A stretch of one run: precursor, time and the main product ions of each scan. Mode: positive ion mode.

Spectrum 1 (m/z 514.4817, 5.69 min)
-----
[88.113]=1.00
[113.062]=0.11
[163.151]=0.07
[171.023]=0.07
[181.082]=0.07
[213.078]=0.15
[219.181]=0.06
[247.129]=0.06
[413.261]=0.61
[461.408]=0.11
[497.354]=0.06
[497.392]=0.18
[497.423]=0.06
[497.450]=0.09
-----

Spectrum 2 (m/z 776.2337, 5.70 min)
-----
[223.058]=0.02
[266.995]=0.03
[281.051]=0.09
[341.018]=0.10
[355.069]=0.23
[371.102]=0.25
[389.102]=0.03
[429.088]=0.15
[445.120]=0.18
[503.108]=0.09
[718.590]=0.05
[741.184]=0.10
[741.215]=0.04
[776.229]=1.00
-----

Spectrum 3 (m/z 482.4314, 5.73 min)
-----
[59.062]=0.16
[88.116]=0.05
[130.053]=0.03
[167.996]=0.02
[212.136]=0.01
[414.264]=0.02
[422.298]=0.03
[441.295]=0.08
[446.314]=0.04
[464.413]=0.03
[464.449]=0.11
[465.382]=0.05
[482.429]=1.00
-----

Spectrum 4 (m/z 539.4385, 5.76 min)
-----
[59.062]=0.25
[88.114]=0.16
[105.029]=0.04
[132.138]=0.01
[208.144]=0.01
[261.111]=0.20
[261.123]=0.06
[301.161]=0.01
[481.263]=0.14
[495.313]=0.06
[522.405]=0.03
[522.436]=0.16
[539.436]=1.00
-----

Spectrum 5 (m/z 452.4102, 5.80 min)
-----
[59.065]=0.04
[59.069]=0.02
[100.036]=0.06
[182.115]=0.36
[182.128]=0.06
[239.141]=0.07
[239.164]=0.04
[435.375]=0.16
[452.412]=1.00
-----

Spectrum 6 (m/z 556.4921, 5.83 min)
-----
[88.112]=0.38
[89.067]=0.01
[133.085]=0.05
[177.105]=0.03
[221.141]=0.01
[251.088]=0.01
[353.212]=0.02
[371.222]=0.03
[371.235]=0.09
[413.280]=0.03
[539.396]=0.02
[539.427]=0.12
[556.491]=1.00
-----

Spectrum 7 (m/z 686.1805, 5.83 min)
-----
[149.024]=0.19
[167.038]=0.07
[205.083]=0.05
[223.061]=0.06
[279.155]=0.19
[281.050]=0.19
[343.000]=0.05
[355.068]=0.21
[355.096]=0.05
[371.104]=0.24
[391.281]=1.00
[429.092]=0.14
[624.024]=0.07
[686.186]=0.88
-----

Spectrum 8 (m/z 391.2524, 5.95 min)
-----
[57.073]=0.02
[71.087]=0.03
[113.132]=0.03
[121.028]=0.02
[149.023]=1.00
[167.034]=0.15
[261.147]=0.03
[279.159]=0.10
-----

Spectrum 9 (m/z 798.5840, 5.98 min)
-----
[113.131]=0.01
[149.023]=0.16
[167.032]=0.06
[261.151]=0.04
[279.159]=0.11
[390.044]=0.03
[391.282]=1.00
[408.316]=0.03
[738.282]=0.01
[763.597]=0.04
[798.578]=0.05
-----

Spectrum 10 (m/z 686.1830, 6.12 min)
-----
[207.033]=0.06
[223.062]=0.08
[267.000]=0.05
[281.052]=0.19
[297.084]=0.10
[341.014]=0.03
[355.070]=0.58
[371.099]=0.41
[373.077]=0.05
[391.281]=0.04
[429.088]=0.10
[447.103]=0.03
[669.146]=0.04
[686.185]=1.00
-----

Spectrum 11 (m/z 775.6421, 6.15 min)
-----
[184.073]=0.20
[699.581]=0.01
[717.589]=1.00
[775.642]=0.17
-----

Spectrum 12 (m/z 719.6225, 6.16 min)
-----
[124.999]=0.02
[184.073]=1.00
[185.076]=0.36
[186.078]=0.14
[701.583]=0.06
[717.301]=0.03
-----

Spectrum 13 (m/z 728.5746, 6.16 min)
-----
[86.098]=0.02
[184.073]=0.20
[516.503]=0.02
[534.528]=0.03
[556.500]=0.09
[556.532]=0.02
[680.494]=0.27
[717.582]=1.00
[718.617]=0.02
[728.573]=0.29
-----

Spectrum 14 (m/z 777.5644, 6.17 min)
-----
[184.074]=0.13
[185.076]=0.03
[458.228]=0.02
[480.804]=0.02
[556.504]=0.02
[701.589]=0.02
[718.003]=0.02
[718.571]=0.05
[718.597]=0.08
[719.593]=1.00
[739.552]=0.02
[739.583]=0.07
[747.552]=0.06
[777.561]=0.17
-----

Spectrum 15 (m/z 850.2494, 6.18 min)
-----
[223.063]=0.04
[266.996]=0.04
[281.051]=0.10
[297.082]=0.04
[341.017]=0.12
[355.070]=0.39
[371.101]=0.32
[429.088]=0.16
[445.119]=0.21
[503.106]=0.06
[519.139]=0.04
[577.129]=0.03
[815.211]=0.20
[850.250]=1.00
-----

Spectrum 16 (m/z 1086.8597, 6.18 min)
-----
[184.073]=0.12
[556.483]=0.02
[556.511]=0.05
[556.539]=0.02
[680.491]=0.10
[717.592]=1.00
[717.715]=0.01
[718.567]=0.02
[718.594]=0.06
[737.209]=0.01
[739.572]=0.82
[740.571]=0.14
[1086.866]=0.49
-----

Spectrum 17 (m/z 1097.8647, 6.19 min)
-----
[556.501]=0.05
[680.500]=0.15
[681.503]=0.01
[739.567]=1.00
[740.571]=0.07
[1097.859]=0.61
-----

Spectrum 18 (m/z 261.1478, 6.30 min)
-----
[98.976]=1.00
[99.978]=0.23
[158.008]=0.58
[158.995]=0.44
[160.002]=0.15
-----

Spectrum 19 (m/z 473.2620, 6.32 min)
-----
[59.064]=0.15
[239.086]=0.06
[413.270]=0.31
[473.267]=1.00
-----

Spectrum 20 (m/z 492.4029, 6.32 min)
-----
[60.082]=0.02
[101.107]=0.02
[102.128]=1.00
[369.004]=0.02
[391.280]=0.04
[419.239]=0.13
[475.305]=0.04
[492.408]=0.76
-----

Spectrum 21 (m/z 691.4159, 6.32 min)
-----
[301.141]=0.30
[413.265]=1.00
[691.415]=0.33
-----

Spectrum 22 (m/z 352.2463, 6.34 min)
-----
[74.099]=1.00
[102.130]=0.04
[335.149]=0.10
[335.285]=0.15
-----

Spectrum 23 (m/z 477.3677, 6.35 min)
-----
[59.060]=0.36
[59.074]=0.07
[86.069]=1.00
[225.110]=0.65
[460.280]=0.19
[477.371]=0.65
-----

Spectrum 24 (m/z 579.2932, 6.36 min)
-----
[301.140]=1.00
[518.991]=0.01
[579.290]=0.24
-----

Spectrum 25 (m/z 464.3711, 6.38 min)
-----
[57.073]=0.01
[74.098]=0.55
[171.135]=0.13
[447.408]=0.19
[464.367]=1.00
-----

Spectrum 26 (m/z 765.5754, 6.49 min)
-----
[579.530]=0.17
[580.535]=1.00
-----

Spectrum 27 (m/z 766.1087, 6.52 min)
-----
[254.265]=0.01
[327.291]=0.01
[328.273]=0.02
[328.293]=0.01
[341.289]=0.02
[512.313]=0.01
[579.514]=0.06
[579.532]=0.13
[579.569]=0.01
[580.538]=1.00
[581.506]=0.02
[581.539]=0.40
-----

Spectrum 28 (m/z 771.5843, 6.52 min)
-----
[328.289]=0.01
[579.538]=0.06
[580.539]=0.39
[581.540]=0.28
[582.540]=1.00
[754.558]=0.17
[771.583]=0.31
-----

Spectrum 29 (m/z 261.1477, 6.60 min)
-----
[98.977]=1.00
[201.057]=0.12
[261.152]=0.28
-----

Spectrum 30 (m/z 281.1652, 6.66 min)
-----
[93.035]=0.01
[121.027]=0.03
[122.032]=0.03
[123.033]=0.03
[127.086]=0.01
[149.023]=0.56
[150.026]=0.80
[151.028]=1.00
[205.086]=0.05
[206.090]=0.10
[207.091]=0.22
[239.157]=0.01
[281.164]=0.32
-----

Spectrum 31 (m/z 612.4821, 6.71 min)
-----
[139.038]=0.05
[183.139]=0.12
[195.102]=0.08
[223.094]=0.06
[279.164]=0.04
[465.400]=0.08
[500.244]=0.04
[549.451]=0.30
[567.456]=0.08
[567.478]=0.04
[577.458]=0.07
[595.442]=0.04
[595.462]=0.05
[612.483]=1.00
-----

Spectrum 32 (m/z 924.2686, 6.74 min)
-----
[223.063]=0.02
[266.998]=0.03
[281.050]=0.07
[297.081]=0.03
[341.017]=0.10
[355.069]=0.29
[371.101]=0.31
[429.088]=0.26
[445.119]=0.20
[503.105]=0.04
[519.137]=0.05
[651.145]=0.02
[889.228]=0.20
[924.267]=1.00
-----

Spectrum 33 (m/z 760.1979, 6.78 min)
-----
[207.027]=0.01
[223.064]=0.04
[267.001]=0.06
[281.050]=0.06
[297.082]=0.02
[341.019]=0.04
[355.071]=0.29
[371.103]=0.35
[373.080]=0.01
[429.091]=0.08
[445.103]=0.01
[445.124]=0.05
[757.784]=0.01
[760.199]=1.00
-----

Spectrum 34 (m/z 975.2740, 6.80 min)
-----
[69.045]=0.04
[882.206]=0.02
[914.188]=0.02
[915.417]=0.02
[915.458]=0.07
[933.445]=0.02
[975.279]=1.00
-----

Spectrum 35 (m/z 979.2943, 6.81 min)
-----
[71.061]=0.09
[948.555]=0.07
[979.292]=1.00
-----

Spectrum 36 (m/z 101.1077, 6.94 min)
-----
[59.063]=0.36
[60.045]=0.15
[101.109]=1.00
-----

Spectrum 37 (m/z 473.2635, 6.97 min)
-----
[59.064]=0.11
[83.061]=0.02
[352.879]=0.02
[372.224]=0.02
[413.265]=0.18
[471.731]=0.03
[473.262]=1.00
-----

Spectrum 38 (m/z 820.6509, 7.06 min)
-----
[184.073]=0.10
[762.600]=1.00
[820.654]=0.21
-----

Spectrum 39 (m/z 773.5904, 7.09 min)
-----
[146.982]=0.01
[184.072]=0.12
[492.343]=0.02
[579.535]=0.03
[601.516]=0.06
[725.507]=0.10
[762.599]=1.00
[763.610]=0.02
[773.593]=0.19
-----

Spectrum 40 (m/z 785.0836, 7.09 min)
-----
[146.981]=0.14
[455.247]=0.05
[579.533]=0.27
[580.544]=0.05
[601.513]=0.67
[602.520]=0.16
[725.507]=1.00
[726.508]=0.36
[785.081]=0.55
-----

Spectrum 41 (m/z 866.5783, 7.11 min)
-----
[579.541]=0.02
[601.509]=0.04
[725.512]=0.11
[765.615]=0.01
[784.583]=0.70
[785.592]=0.01
[866.584]=1.00
-----

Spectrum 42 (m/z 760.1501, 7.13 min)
-----
[281.051]=0.05
[355.074]=0.38
[371.105]=1.00
[429.110]=0.06
[700.452]=0.23
-----

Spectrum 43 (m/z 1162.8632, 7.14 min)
-----
[59.063]=0.02
[492.340]=0.03
[534.525]=0.05
[534.555]=0.02
[535.556]=0.01
[552.531]=0.03
[574.518]=0.08
[610.586]=0.43
[611.362]=0.02
[611.588]=0.50
[1027.746]=0.01
[1070.806]=0.02
[1127.024]=0.04
[1162.875]=1.00
-----

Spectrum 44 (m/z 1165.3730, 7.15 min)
-----
[536.551]=0.01
[579.535]=0.02
[601.499]=0.01
[601.535]=0.01
[611.570]=0.02
[612.605]=0.04
[725.503]=0.09
[784.578]=1.00
[784.636]=0.07
[785.607]=0.04
[1161.635]=0.01
[1161.667]=0.02
[1165.376]=0.87
-----

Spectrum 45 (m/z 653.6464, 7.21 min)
-----
[59.064]=0.08
[102.129]=0.36
[252.269]=0.05
[264.264]=0.20
[266.282]=0.06
[283.275]=0.06
[506.510]=0.04
[518.526]=0.05
[534.521]=0.81
[536.535]=0.17
[552.532]=0.39
[552.551]=0.14
[552.571]=0.03
[653.653]=1.00
-----

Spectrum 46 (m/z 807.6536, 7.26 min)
-----
[579.534]=1.00
[580.522]=0.02
[580.555]=0.01
[712.342]=0.01
[720.555]=0.86
[807.658]=0.82
-----

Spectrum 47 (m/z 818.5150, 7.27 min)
-----
[432.212]=0.01
[445.206]=0.03
[488.250]=0.01
[506.253]=0.01
[715.459]=0.14
[741.189]=0.02
[758.498]=1.00
[776.515]=0.01
[818.521]=0.42
-----

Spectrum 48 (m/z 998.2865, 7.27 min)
-----
[223.063]=0.01
[266.998]=0.02
[281.051]=0.05
[297.082]=0.01
[341.017]=0.06
[355.069]=0.16
[371.101]=0.17
[415.038]=0.01
[429.088]=0.13
[445.119]=0.12
[503.107]=0.07
[519.136]=0.03
[963.252]=0.13
[998.287]=1.00
-----

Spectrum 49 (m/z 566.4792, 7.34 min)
-----
[57.074]=0.08
[177.091]=0.04
[195.100]=0.29
[213.110]=0.07
[278.270]=0.04
[419.389]=0.08
[449.395]=0.04
[465.390]=1.00
[505.465]=0.16
[531.475]=0.10
[548.533]=0.15
[549.452]=0.56
[549.564]=0.05
[566.474]=0.73
-----

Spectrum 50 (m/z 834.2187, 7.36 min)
-----
[207.034]=0.01
[223.066]=0.02
[266.999]=0.03
[281.050]=0.05
[297.084]=0.02
[341.017]=0.05
[355.070]=0.19
[371.101]=0.25
[429.090]=0.09
[445.119]=0.15
[447.100]=0.02
[503.113]=0.01
[519.139]=0.01
[834.219]=1.00
-----

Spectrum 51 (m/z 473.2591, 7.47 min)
-----
[59.062]=0.13
[88.116]=0.04
[161.096]=0.03
[179.073]=0.03
[301.129]=0.04
[311.159]=0.04
[413.263]=0.23
[413.292]=0.02
[473.261]=1.00
-----

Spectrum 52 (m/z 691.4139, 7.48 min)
-----
[301.140]=0.31
[413.266]=1.00
[691.416]=0.37
-----

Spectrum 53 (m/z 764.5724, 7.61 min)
-----
[101.108]=0.01
[102.128]=0.18
[495.269]=0.01
[551.329]=0.02
[579.533]=0.13
[607.392]=0.03
[663.452]=0.11
[762.130]=0.01
[764.573]=1.00
-----

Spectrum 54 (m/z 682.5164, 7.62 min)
-----
[440.206]=0.02
[441.209]=0.02
[495.263]=0.02
[496.268]=0.06
[497.271]=0.09
[552.330]=0.07
[553.333]=0.16
[608.392]=0.07
[609.397]=0.28
[664.451]=0.04
[665.459]=1.00
-----

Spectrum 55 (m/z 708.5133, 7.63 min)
-----
[383.142]=0.01
[439.198]=0.02
[439.216]=0.01
[495.261]=0.14
[551.322]=0.18
[607.390]=0.27
[663.452]=0.58
[708.510]=1.00
-----

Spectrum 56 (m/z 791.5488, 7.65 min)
-----
[87.056]=0.10
[129.102]=0.45
[184.072]=0.81
[185.072]=0.06
[685.424]=0.05
[789.054]=0.04
[789.125]=0.04
[791.544]=1.00
-----

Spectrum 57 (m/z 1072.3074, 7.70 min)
-----
[221.083]=0.01
[266.998]=0.01
[281.049]=0.04
[297.080]=0.01
[341.017]=0.05
[355.069]=0.16
[371.101]=0.15
[429.088]=0.10
[445.119]=0.11
[503.104]=0.06
[519.138]=0.02
[577.126]=0.01
[1037.271]=0.13
[1072.307]=1.00
-----

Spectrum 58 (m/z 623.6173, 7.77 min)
-----
[59.062]=0.08
[88.111]=0.01
[563.315]=0.01
[565.561]=0.03
[565.591]=0.01
[606.488]=0.02
[623.622]=1.00
-----

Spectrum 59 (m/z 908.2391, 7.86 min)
-----
[223.062]=0.01
[266.999]=0.02
[281.048]=0.05
[297.083]=0.02
[341.016]=0.05
[355.070]=0.15
[371.101]=0.18
[415.041]=0.01
[429.087]=0.09
[445.119]=0.13
[503.103]=0.01
[519.139]=0.02
[521.111]=0.01
[908.236]=1.00
-----

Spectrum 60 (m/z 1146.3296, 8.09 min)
-----
[221.084]=0.01
[266.998]=0.01
[281.051]=0.03
[297.082]=0.01
[341.018]=0.03
[355.069]=0.12
[371.101]=0.11
[429.088]=0.10
[445.120]=0.08
[503.107]=0.04
[519.139]=0.02
[577.124]=0.01
[1111.281]=0.12
[1146.325]=1.00
-----

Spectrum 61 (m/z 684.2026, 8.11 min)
-----
[147.065]=0.01
[207.032]=0.02
[221.084]=0.04
[266.998]=0.01
[281.050]=0.02
[295.104]=0.01
[324.987]=0.01
[341.016]=0.14
[355.069]=0.09
[400.986]=0.02
[429.088]=0.23
[445.122]=0.01
[489.056]=0.01
[684.202]=1.00
-----

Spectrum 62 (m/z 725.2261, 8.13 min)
-----
[59.063]=0.10
[301.140]=0.01
[335.123]=0.14
[413.261]=0.08
[553.312]=0.03
[608.387]=0.04
[609.390]=0.02
[664.461]=0.04
[664.908]=0.04
[665.436]=0.03
[665.466]=0.17
[681.093]=0.01
[681.185]=0.01
[725.227]=1.00
-----

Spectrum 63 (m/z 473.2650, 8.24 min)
-----
[59.064]=0.10
[88.113]=0.01
[135.081]=0.01
[301.142]=0.04
[330.941]=0.01
[368.921]=0.01
[371.035]=0.01
[412.893]=0.01
[413.266]=0.18
[414.267]=0.05
[415.271]=0.02
[454.947]=0.02
[473.266]=1.00
-----

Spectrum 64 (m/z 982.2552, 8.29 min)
-----
[223.065]=0.01
[266.999]=0.01
[281.052]=0.03
[297.081]=0.01
[341.016]=0.04
[355.070]=0.11
[371.101]=0.14
[415.034]=0.01
[429.089]=0.06
[445.120]=0.10
[503.107]=0.02
[519.140]=0.02
[982.257]=1.00
-----

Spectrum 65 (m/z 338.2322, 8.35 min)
-----
[59.063]=1.00
[60.066]=0.19
[60.083]=0.25
[88.113]=0.02
[101.057]=0.02
[149.023]=0.05
[205.082]=0.02
[255.135]=0.01
[256.268]=0.03
[279.158]=0.02
[280.096]=0.01
[296.196]=0.03
[303.315]=0.02
[321.315]=0.05
-----

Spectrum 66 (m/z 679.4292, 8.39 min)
-----
[133.084]=0.01
[361.131]=0.01
[399.113]=0.02
[455.180]=0.08
[511.241]=0.67
[515.225]=0.01
[567.304]=0.31
[581.545]=0.02
[623.367]=0.33
[662.442]=0.01
[662.469]=0.02
[663.453]=0.03
[677.272]=0.01
[679.429]=1.00
-----

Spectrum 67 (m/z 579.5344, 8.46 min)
-----
[301.141]=1.00
[579.534]=0.64
-----

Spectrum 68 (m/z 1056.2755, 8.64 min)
-----
[223.063]=0.01
[267.000]=0.01
[281.051]=0.03
[297.080]=0.01
[341.018]=0.03
[355.068]=0.10
[371.101]=0.14
[429.087]=0.06
[445.121]=0.09
[503.103]=0.01
[519.136]=0.02
[593.150]=0.01
[1056.276]=1.00
-----

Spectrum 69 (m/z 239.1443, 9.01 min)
-----
[77.043]=0.03
[84.085]=0.06
[89.056]=0.03
[105.034]=0.26
[105.040]=0.09
[133.104]=0.04
[154.083]=0.04
[155.092]=0.11
[163.072]=0.46
[170.073]=0.23
[197.090]=0.12
[197.105]=0.07
[221.153]=0.04
[239.141]=1.00
-----

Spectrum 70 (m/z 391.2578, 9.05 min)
-----
[57.072]=0.02
[71.086]=0.03
[113.133]=0.03
[121.027]=0.02
[149.023]=1.00
[167.034]=0.15
[261.149]=0.03
[279.159]=0.09
-----

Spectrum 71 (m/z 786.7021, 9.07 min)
-----
[88.112]=0.08
[120.967]=0.01
[208.000]=0.12
[579.533]=0.06
[579.560]=0.01
[601.495]=0.04
[666.627]=0.01
[685.432]=0.04
[699.502]=0.06
[725.737]=0.02
[769.454]=0.02
[786.697]=1.00
-----

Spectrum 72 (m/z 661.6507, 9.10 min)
-----
[346.336]=0.05
[360.349]=0.06
[626.610]=1.00
[644.625]=0.01
[661.653]=0.13
-----

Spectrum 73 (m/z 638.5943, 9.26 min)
-----
[57.072]=1.00
-----

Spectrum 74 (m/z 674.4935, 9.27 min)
-----
[359.345]=0.16
[639.622]=1.00
[640.627]=0.02
[657.641]=0.02
-----

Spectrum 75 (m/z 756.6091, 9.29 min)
-----
[337.240]=0.15
[360.357]=0.01
[397.290]=0.02
[416.314]=0.01
[636.560]=0.01
[696.583]=0.27
[756.604]=1.00
-----

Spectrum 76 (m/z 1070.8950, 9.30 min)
-----
[413.267]=0.80
[414.265]=0.01
[663.441]=0.02
[679.610]=0.02
[680.507]=0.02
[680.619]=1.00
[1070.894]=0.88
-----

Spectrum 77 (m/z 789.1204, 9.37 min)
-----
[423.010]=0.01
[484.120]=0.01
[484.659]=0.26
[485.666]=0.23
[485.704]=0.01
[486.673]=0.02
[612.883]=0.27
[613.882]=0.04
[613.908]=0.01
[748.547]=0.01
[771.055]=0.02
[789.117]=1.00
-----

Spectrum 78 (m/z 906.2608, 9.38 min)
-----
[207.031]=0.01
[221.083]=0.03
[266.999]=0.01
[281.050]=0.03
[295.103]=0.01
[341.016]=0.04
[355.069]=0.11
[415.036]=0.01
[429.087]=0.17
[489.052]=0.01
[503.105]=0.02
[651.144]=0.01
[889.233]=0.01
[906.257]=1.00
-----

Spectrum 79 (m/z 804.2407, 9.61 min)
-----
[281.059]=0.04
[297.080]=0.03
[355.066]=0.11
[371.090]=0.04
[371.108]=0.09
[413.265]=1.00
[414.270]=0.85
[445.121]=0.06
[611.875]=0.04
[744.018]=0.07
[744.231]=0.03
[744.464]=0.08
[744.636]=0.06
[804.239]=0.26
-----

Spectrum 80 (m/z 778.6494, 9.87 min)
-----
[193.016]=0.03
[221.047]=0.16
[237.041]=0.03
[461.292]=0.05
[473.329]=0.24
[489.326]=0.03
[491.336]=0.03
[713.573]=0.04
[725.608]=0.10
[731.591]=0.03
[743.620]=1.00
[760.648]=0.03
[761.632]=0.12
[778.657]=0.92
-----

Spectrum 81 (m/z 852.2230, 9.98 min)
-----
[546.754]=0.01
[547.767]=0.19
[548.771]=0.19
[549.777]=0.08
[550.785]=0.01
[611.874]=0.15
[612.881]=0.07
[613.889]=0.03
[800.639]=0.01
[816.657]=0.01
[816.696]=0.01
[817.668]=0.01
[852.227]=1.00
-----

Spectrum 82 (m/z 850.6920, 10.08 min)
-----
[281.046]=0.03
[295.065]=0.09
[533.328]=0.03
[547.349]=0.18
[730.446]=0.02
[785.615]=0.11
[787.593]=0.03
[799.629]=0.58
[803.623]=0.02
[815.662]=1.00
[817.626]=0.01
[817.646]=0.03
[833.670]=0.18
[850.695]=0.88
-----

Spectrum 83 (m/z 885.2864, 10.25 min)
-----
[579.822]=0.02
[580.826]=0.30
[581.833]=0.16
[582.841]=0.02
[611.879]=0.01
[612.885]=0.15
[613.889]=0.08
[614.894]=0.01
[885.289]=1.00
-----

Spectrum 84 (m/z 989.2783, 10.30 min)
-----
[223.061]=0.02
[266.999]=0.04
[281.052]=0.09
[297.086]=0.04
[341.014]=0.09
[355.071]=0.30
[371.100]=0.30
[429.086]=0.16
[445.120]=0.18
[503.107]=0.04
[519.151]=0.02
[907.286]=0.19
[908.535]=0.04
[989.282]=1.00
-----

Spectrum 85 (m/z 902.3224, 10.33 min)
-----
[596.856]=0.04
[597.863]=0.51
[598.865]=0.04
[612.883]=0.02
[613.891]=0.27
[614.893]=0.02
[899.447]=0.01
[902.323]=1.00
-----

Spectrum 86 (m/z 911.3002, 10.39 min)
-----
[605.840]=0.01
[606.846]=0.13
[607.851]=0.14
[608.857]=0.10
[609.866]=0.07
[610.872]=0.09
[611.878]=0.07
[612.887]=0.04
[613.890]=0.02
[818.516]=0.01
[832.531]=0.01
[911.304]=1.00
-----

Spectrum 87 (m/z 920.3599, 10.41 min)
-----
[612.882]=0.02
[613.891]=0.19
[614.893]=0.39
[615.896]=0.42
[616.901]=0.03
[917.413]=0.01
[920.347]=1.00
-----

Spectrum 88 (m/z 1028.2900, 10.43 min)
-----
[129.102]=0.04
[357.076]=0.03
[371.100]=0.03
[612.873]=0.03
[613.899]=0.03
[614.872]=0.03
[614.899]=0.05
[921.286]=0.09
[922.301]=0.06
[924.279]=0.03
[924.310]=0.10
[975.243]=0.05
[987.244]=0.06
[1028.278]=1.00
-----

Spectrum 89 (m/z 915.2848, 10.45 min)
-----
[608.862]=0.01
[609.865]=0.19
[610.870]=0.98
[611.877]=1.00
[612.883]=0.79
[613.890]=0.42
[614.894]=0.07
[912.406]=0.04
-----

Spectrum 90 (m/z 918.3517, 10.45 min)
-----
[611.900]=0.06
[612.883]=0.34
[613.889]=1.00
[614.897]=0.34
[615.521]=0.05
[615.891]=0.17
[915.417]=0.05
[918.349]=0.92
-----

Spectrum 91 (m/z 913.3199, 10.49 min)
-----
[607.851]=0.02
[608.859]=0.22
[609.865]=0.25
[610.872]=0.22
[611.879]=0.15
[612.882]=0.09
[613.887]=0.04
[614.894]=0.01
[913.318]=1.00
-----

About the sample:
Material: lipid standard mixture
Method: positive mode QTOF lipidomics
Run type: standard
Study: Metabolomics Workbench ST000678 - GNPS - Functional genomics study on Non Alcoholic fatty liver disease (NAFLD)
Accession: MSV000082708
